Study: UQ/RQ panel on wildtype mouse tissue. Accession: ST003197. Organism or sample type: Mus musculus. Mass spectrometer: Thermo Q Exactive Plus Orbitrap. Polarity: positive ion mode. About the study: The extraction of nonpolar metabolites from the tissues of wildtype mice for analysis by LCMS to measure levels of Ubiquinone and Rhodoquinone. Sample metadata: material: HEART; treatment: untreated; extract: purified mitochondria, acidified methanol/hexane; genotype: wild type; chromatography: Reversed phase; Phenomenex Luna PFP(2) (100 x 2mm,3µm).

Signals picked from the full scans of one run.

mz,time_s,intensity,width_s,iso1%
919.690,365,2.4e4,7,-
631.543,365,2.6e4,34,-
920.712,365,2.0e4,4,-
863.611,365,1.9e4,10,-
757.465,365,1.9e4,71,-
777.582,365,1.6e4,34,-
866.670,365,1.5e4,2,-
677.484,366,2.1e4,12,-
700.556,366,2.0e4,14,-
710.511,366,1.9e4,9,-
727.463,366,1.7e4,23,-
744.584,366,1.6e4,6,-
796.527,366,3.5e4,48,-
704.517,366,2.4e4,73,-
818.460,366,2.1e4,20,-
908.787,367,1.8e4,4,-
911.709,368,2.0e4,9,-
973.795,368,1.6e4,5,-
951.831,368,3.1e4,11,-
955.760,368,3.0e4,7,41
971.731,368,3.0e4,7,-
835.577,368,2.9e4,29,-
972.763,368,2.2e4,6,-
907.649,368,2.1e4,9,-
791.544,368,1.8e4,12,-
879.594,369,2.0e4,3,-
720.731,369,1.8e4,10,-
619.425,369,1.7e4,44,-
854.585,369,1.6e4,18,-
721.495,369,1.6e4,18,-
939.746,369,1.5e4,10,88
605.411,370,1.9e4,19,-
726.454,370,1.7e4,8,-
892.835,370,2.5e4,9,-
689.527,370,2.0e4,23,-
794.630,370,1.5e4,3,-
873.762,371,1.7e4,8,-
861.495,371,1.6e4,9,-
725.688,371,1.5e4,6,-
687.405,371,1.6e4,6,-
710.503,372,2.1e4,9,-
858.781,373,2.5e4,8,-
649.436,373,1.7e4,9,-
702.536,374,2.5e4,25,-
786.606,374,1.6e4,22,-
610.614,374,5.1e4,3,-
884.783,374,3.1e4,10,-
772.638,374,2.9e4,13,25
814.645,374,2.0e4,40,-
797.537,374,1.7e4,10,-
879.620,374,1.7e4,6,-
885.663,375,3.8e4,7,74
689.523,375,1.6e4,14,-
687.405,376,1.9e4,14,-
887.685,376,1.8e4,4,-
601.463,376,1.7e4,18,-
771.638,376,4.3e4,12,-
883.714,376,1.8e4,4,-
727.581,376,1.6e4,3,-
715.581,376,1.6e4,13,-
731.504,376,1.6e4,36,-
737.542,377,3.2e4,10,-
979.773,379,2.6e4,4,88
891.690,379,1.6e4,5,-
790.592,379,1.5e4,10,-
879.602,379,1.9e4,11,70
700.563,379,1.9e4,14,-
684.573,379,1.9e4,9,-
601.472,379,1.6e4,5,-
996.757,379,1.6e4,6,-
907.664,379,1.5e4,6,-
714.587,380,3.1e4,8,-
995.737,380,2.7e4,5,-
985.697,380,2.7e4,8,75
732.554,380,2.6e4,15,-
818.474,380,2.0e4,20,-
791.561,380,1.8e4,18,-
886.696,380,1.5e4,2,-
611.592,381,3.2e4,4,-
749.538,381,1.6e4,16,-
918.687,381,4.4e4,12,-
762.564,381,1.7e4,66,-
692.609,382,1.7e4,9,-
775.584,382,1.6e4,8,-
902.716,383,5.2e4,7,-
686.544,383,2.9e4,63,-
742.623,383,2.1e4,10,68
608.567,383,1.7e4,7,-
680.610,383,1.6e4,36,54
753.512,384,3.1e4,199,-
664.614,384,2.1e4,4,-
746.564,384,1.8e4,63,-
840.570,384,1.5e4,43,-
642.510,384,2.4e4,6,-
767.529,384,2.4e4,13,22
775.574,384,1.7e4,9,-
926.819,386,5.6e4,22,-
733.545,386,1.7e4,12,39
961.695,386,5.4e4,8,76
601.515,386,3.8e4,7,31
734.745,386,3.4e4,10,61
626.579,386,3.3e4,26,38
631.551,386,1.8e4,10,-
881.786,386,1.8e4,7,-
739.702,386,1.7e4,7,55
717.710,386,1.6e4,10,60
892.835,386,1.5e4,4,-
776.580,387,2.3e4,41,-
791.553,387,1.9e4,20,-
744.582,387,1.8e4,33,57
804.777,387,1.5e4,9,-
868.685,387,5.5e4,4,-
938.700,387,1.8e4,10,-
837.588,387,1.6e4,51,-
644.497,388,5.3e4,299,-
832.631,388,1.8e4,19,-
790.580,388,1.6e4,5,-
880.765,389,2.2e4,9,-
811.563,389,1.7e4,38,-
855.757,389,1.6e4,22,-
816.641,389,1.6e4,5,-
935.687,389,5.6e4,12,63
909.674,389,2.8e4,18,-
661.497,389,2.1e4,5,-
777.585,389,1.6e4,29,-
705.511,389,1.6e4,66,-
855.744,390,1.8e4,15,-
737.552,390,4.5e4,102,-
774.588,390,2.1e4,108,-
883.662,390,2.0e4,4,-
790.589,390,1.7e4,18,-
693.469,390,1.7e4,15,-
841.671,391,5.4e4,7,67
871.728,391,2.0e4,14,-
655.612,392,2.5e4,31,-
815.651,392,2.5e4,9,72
687.404,392,2.4e4,6,-
907.651,392,2.0e4,6,-
967.653,392,2.0e4,7,52
911.696,392,1.9e4,20,-
885.684,392,1.8e4,4,-
619.427,392,1.6e4,15,-
859.679,392,1.5e4,5,-
913.737,392,1.5e4,6,-
667.611,392,3.3e4,18,-
695.636,392,2.5e4,30,-
910.675,392,1.7e4,9,-
799.676,392,1.7e4,6,-
849.785,393,1.5e4,7,67
748.548,394,2.7e4,19,-
642.607,394,2.8e4,27,-
609.612,394,2.1e4,7,-
692.618,394,1.9e4,27,53
617.468,394,1.8e4,119,-
662.608,395,2.5e4,37,-
645.504,395,2.2e4,52,-
605.413,395,1.9e4,13,-
694.633,395,5.3e4,34,-
689.525,395,2.0e4,22,-
690.521,395,1.9e4,26,-
677.484,395,1.6e4,20,-
654.608,396,5.4e4,37,-
608.603,396,2.7e4,28,-
633.646,396,2.4e4,40,-
601.465,396,2.2e4,19,-
625.602,396,1.8e4,27,-
931.754,397,2.0e4,10,-
957.770,397,1.7e4,10,-
981.802,397,1.6e4,14,-
624.598,398,3.9e4,47,-
649.431,398,2.0e4,4,-
797.545,398,1.5e4,6,-
702.525,398,2.0e4,6,-
987.707,399,1.7e4,3,99
946.725,400,5.5e4,20,-
682.636,400,5.2e4,46,-
669.419,400,2.7e4,11,-
642.498,400,2.6e4,19,-
631.544,400,2.1e4,9,-
643.515,400,1.5e4,33,-
698.659,401,3.5e4,25,-
867.703,401,2.5e4,5,-
673.536,401,1.7e4,9,-
819.597,401,1.6e4,16,-
683.641,402,2.7e4,46,-
912.820,402,2.7e4,7,70
917.723,402,1.7e4,7,-
797.529,402,1.6e4,5,-
961.711,402,1.5e4,9,-
887.803,402,3.9e4,7,-
645.498,402,1.7e4,4,-
865.730,403,2.9e4,7,80
909.689,403,2.6e4,9,48
907.711,403,2.4e4,4,-
618.634,403,2.2e4,28,-
883.683,403,2.2e4,10,69
649.433,403,2.0e4,5,-
659.516,403,1.7e4,4,-
687.545,403,1.5e4,36,-
881.658,403,3.0e4,4,-
